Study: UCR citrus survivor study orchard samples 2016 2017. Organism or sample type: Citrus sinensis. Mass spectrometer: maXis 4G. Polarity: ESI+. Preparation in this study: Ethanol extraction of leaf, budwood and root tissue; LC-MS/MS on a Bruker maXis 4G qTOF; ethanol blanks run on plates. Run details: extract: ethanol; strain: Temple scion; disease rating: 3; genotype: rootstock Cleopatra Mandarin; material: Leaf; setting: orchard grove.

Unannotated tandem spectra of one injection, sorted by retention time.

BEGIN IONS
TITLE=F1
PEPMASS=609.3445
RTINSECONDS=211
121.0989 17
123.1154 27
163.1483 21
177.0549 19
207.0620 50
289.2496 41
301.0680 32
303.0876 23
307.2637 100
309.2751 22
325.2722 55
343.2817 70
607.3200 27
609.3381 19
END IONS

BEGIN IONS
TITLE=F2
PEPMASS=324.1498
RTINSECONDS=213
93.0684 19
119.0824 16
191.0213 18
254.1358 21
255.0945 17
271.0922 18
273.1009 18
293.1526 17
300.1434 23
306.1409 26
309.1422 31
314.1346 16
315.1462 100
315.6566 23
END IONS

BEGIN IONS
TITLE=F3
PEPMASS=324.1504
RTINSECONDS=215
134.0512 16
145.1067 16
199.1185 24
208.1215 22
219.0144 29
259.1217 23
263.1260 19
283.1306 17
292.1382 17
293.1594 26
300.1422 47
314.1386 52
315.1471 100
316.1455 17
END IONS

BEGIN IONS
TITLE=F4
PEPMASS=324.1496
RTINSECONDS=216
85.0259 19
123.1077 15
131.0511 15
207.0661 16
209.1291 16
241.0656 18
241.1108 17
277.1385 15
297.1344 17
300.1404 23
306.1325 16
314.1379 37
315.1411 100
324.1488 20
END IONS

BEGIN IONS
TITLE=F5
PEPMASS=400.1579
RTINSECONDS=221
81.0313 4
123.0459 5
134.0587 100
135.0456 6
135.0625 11
152.0700 19
153.0760 4
188.0692 4
189.0531 5
233.0899 4
279.1192 4
296.1085 32
383.1458 4
400.1586 37
END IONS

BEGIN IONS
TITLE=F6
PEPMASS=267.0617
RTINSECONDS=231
112.9792 8
131.0018 10
157.9977 7
176.0773 8
191.0281 5
202.9230 8
205.0792 5
233.1810 7
243.0994 9
247.0645 8
248.0551 6
261.1105 5
265.1827 5
267.0596 100
END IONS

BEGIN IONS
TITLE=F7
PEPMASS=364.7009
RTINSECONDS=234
86.0948 100
136.0784 13
149.0273 6
167.0485 8
185.0901 8
193.1117 6
237.1076 7
242.1103 11
308.1560 10
319.1222 6
339.1671 7
345.0971 10
345.1842 8
354.1812 9
END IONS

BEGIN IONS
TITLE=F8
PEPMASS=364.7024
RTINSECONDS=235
86.0945 100
136.0738 28
166.0979 12
187.0478 12
189.0478 12
224.0476 12
260.0903 14
323.1381 12
332.1776 26
348.7858 11
353.2401 15
354.1635 35
354.6704 12
355.6949 19
END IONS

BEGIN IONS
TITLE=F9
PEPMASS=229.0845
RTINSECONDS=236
99.0621 5
131.0483 8
134.0347 5
148.9497 5
173.0585 5
175.0394 8
186.0702 6
187.0397 11
201.0502 10
212.9795 7
213.0553 14
214.0571 11
215.0639 5
229.0826 100
END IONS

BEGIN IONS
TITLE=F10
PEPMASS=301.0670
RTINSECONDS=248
97.0630 3
124.0145 5
213.0244 4
229.0540 6
231.0949 3
248.9339 4
251.9131 3
252.0801 3
258.0502 16
262.0743 5
284.0647 4
286.0497 38
299.0922 7
301.0694 100
END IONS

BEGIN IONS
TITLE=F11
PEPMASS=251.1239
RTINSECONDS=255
101.0506 5
122.0980 6
190.9636 7
195.0676 8
199.0552 4
204.0939 15
207.1378 6
211.9847 12
217.8236 5
226.9629 16
227.9319 6
234.0416 6
238.0325 6
251.1218 100
END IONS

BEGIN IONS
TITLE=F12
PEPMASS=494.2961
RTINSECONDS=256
147.1146 9
165.1243 20
193.1189 13
194.0537 9
229.1411 23
231.1340 15
245.1351 12
262.1399 9
337.1644 29
355.1730 30
373.1837 32
393.1931 12
468.1631 9
494.2939 100
END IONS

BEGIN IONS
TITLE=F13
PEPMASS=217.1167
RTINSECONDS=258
123.0324 10
135.1194 10
147.1188 8
158.0032 11
176.9350 18
177.0212 5
189.0512 10
193.0552 11
197.0086 10
201.1727 18
211.9491 11
215.0256 21
217.1197 100
END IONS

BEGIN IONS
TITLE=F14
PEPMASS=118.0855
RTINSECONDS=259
90.0904 7
96.9888 6
118.0833 100
END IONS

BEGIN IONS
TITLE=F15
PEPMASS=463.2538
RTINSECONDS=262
119.0844 23
127.0392 20
147.0417 18
161.1280 22
179.1434 22
197.1432 18
211.0223 13
271.1266 16
305.1717 17
323.1841 53
341.1986 100
342.1938 19
438.0299 13
443.3342 13
END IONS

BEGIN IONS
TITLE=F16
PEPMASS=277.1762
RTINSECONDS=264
198.9581 4
200.9512 4
216.9403 5
216.9675 4
229.9958 4
234.9493 16
234.9990 5
235.9579 5
239.9216 5
254.9426 6
257.9716 15
259.0998 4
267.2515 4
277.1750 100
END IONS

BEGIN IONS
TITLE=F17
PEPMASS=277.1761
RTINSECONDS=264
112.0851 8
123.0393 6
203.8917 7
216.9697 8
229.9953 6
234.9268 9
234.9523 10
236.0319 7
252.7667 8
252.9606 18
257.9778 9
264.0731 6
275.1663 12
277.1732 100
END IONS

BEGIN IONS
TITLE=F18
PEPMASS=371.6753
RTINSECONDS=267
95.0873 2
224.1059 3
287.1070 2
299.1472 3
307.1573 5
314.0776 2
340.6592 8
341.1537 3
349.6626 10
350.1620 7
350.6678 3
357.6833 3
362.6714 5
371.6748 100
END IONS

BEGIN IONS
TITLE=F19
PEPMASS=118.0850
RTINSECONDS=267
78.9798 5
118.0855 100
END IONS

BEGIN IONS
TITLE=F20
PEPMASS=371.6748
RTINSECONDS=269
229.1045 4
241.0872 4
287.0568 3
301.1118 3
316.0898 3
324.6997 4
326.6549 5
327.1568 6
328.1458 3
339.0595 3
341.1676 3
343.0797 14
349.6658 12
371.6747 100
END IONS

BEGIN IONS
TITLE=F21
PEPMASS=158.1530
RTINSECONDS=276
84.0808 7
102.0937 6
106.9886 7
116.9729 14
124.9952 5
133.9770 26
134.9718 7
142.9036 4
142.9885 6
143.0281 5
143.8181 5
152.9827 9
158.1499 100
END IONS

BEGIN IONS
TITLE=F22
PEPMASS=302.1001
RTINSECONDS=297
195.1443 6
198.9616 5
204.9167 5
214.0464 8
220.0625 6
230.9418 6
241.0706 5
244.0596 13
269.0664 15
272.0573 47
274.0636 6
281.0359 5
287.0757 30
302.0980 100
END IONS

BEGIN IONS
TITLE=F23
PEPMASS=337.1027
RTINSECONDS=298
213.0756 8
242.9000 9
272.9614 10
294.9143 25
301.0875 9
306.1070 10
308.9061 8
312.9311 17
313.9196 7
317.1262 9
325.3679 8
331.9354 8
335.0600 7
337.0997 100
END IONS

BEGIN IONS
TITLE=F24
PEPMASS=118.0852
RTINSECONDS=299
108.9579 11
118.0836 100
END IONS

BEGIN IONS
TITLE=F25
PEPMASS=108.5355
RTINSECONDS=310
82.0149 14
87.0029 5
96.0057 25
98.5118 100
END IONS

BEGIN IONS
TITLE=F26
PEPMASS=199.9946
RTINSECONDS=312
76.9268 14
115.9556 18
117.9566 17
132.9847 9
151.0069 17
158.9581 15
159.0001 13
174.9710 16
175.9703 17
176.0105 43
176.9727 56
181.9539 9
194.9896 15
199.9981 100
END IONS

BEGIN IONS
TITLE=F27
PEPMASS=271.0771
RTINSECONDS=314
185.0183 22
219.9592 19
233.0395 100
234.2926 29
236.0178 36
238.0344 28
239.0603 21
241.0532 33
242.0428 40
243.0637 29
251.0402 55
252.0608 42
258.0468 21
267.0739 22
END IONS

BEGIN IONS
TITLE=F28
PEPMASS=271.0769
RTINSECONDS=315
162.0663 14
182.0250 26
199.0580 13
206.9639 14
212.0073 19
217.0138 13
233.0366 100
234.0616 13
242.0448 46
244.0552 13
251.0399 48
252.0592 19
260.0740 19
262.0594 13
END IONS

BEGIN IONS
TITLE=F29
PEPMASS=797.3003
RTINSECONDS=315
395.0737 17
395.1667 100
396.1731 16
397.0942 3
397.1709 3
401.0782 2
403.1372 2
410.0944 3
425.0471 2
425.1208 57
426.1222 7
427.1219 2
578.1621 2
782.5911 2
END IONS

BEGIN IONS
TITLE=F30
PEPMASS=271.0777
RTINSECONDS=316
102.9681 56
106.0849 64
151.0376 60
157.0271 66
159.1158 56
194.0080 56
195.0302 74
204.0128 62
220.0192 82
228.0240 98
246.0550 100
247.0419 98
251.0369 96
252.0498 66
END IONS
